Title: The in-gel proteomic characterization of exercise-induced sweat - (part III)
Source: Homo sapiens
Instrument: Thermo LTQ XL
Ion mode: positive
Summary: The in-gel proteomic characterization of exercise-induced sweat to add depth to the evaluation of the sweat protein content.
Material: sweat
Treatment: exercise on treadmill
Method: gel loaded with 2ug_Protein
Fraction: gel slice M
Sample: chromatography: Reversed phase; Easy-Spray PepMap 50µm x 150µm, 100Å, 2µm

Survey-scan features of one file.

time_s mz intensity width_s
2278 843.516 4.2e5 27
2278 646.824 3.1e5 20
2278 638.841 2.9e5 20
2278 375.223 2.8e5 20
2278 618.846 2.6e5 20
2278 601.390 2.5e5 20
2278 1276.677 2.3e5 20
2278 488.306 2.3e5 20
2278 639.828 1.9e5 20
2278 1107.626 1.9e5 20
2278 654.310 1.7e5 20
2278 457.264 1.3e5 20
2278 394.175 1.2e5 27
2278 686.604 1.1e5 27
2278 767.395 1.1e5 35
2278 525.269 1.1e5 20
2278 649.832 1.0e5 20
2278 356.217 8.7e4 20
2278 686.353 8.1e4 35
2278 1008.574 8.0e4 20
2278 583.379 7.3e4 20
2284 1273.066 1.4e5 28
2292 682.367 4.8e4 48
2292 826.230 4.7e4 23
2300 937.963 1.0e6 24
2300 835.938 1.3e5 24
2300 836.189 1.3e5 24
2300 965.062 8.1e4 85
2300 835.687 6.9e4 32
2308 964.461 2.0e5 49
2308 964.261 1.8e5 57
2308 839.441 1.5e5 32
2308 964.661 1.5e5 49
2308 964.861 1.1e5 57
2308 839.191 1.0e5 24
2308 963.861 7.5e4 24
2308 1203.907 5.4e4 41
2316 704.872 1.3e5 33
2316 704.621 8.6e4 33
2324 1133.780 1.4e5 25
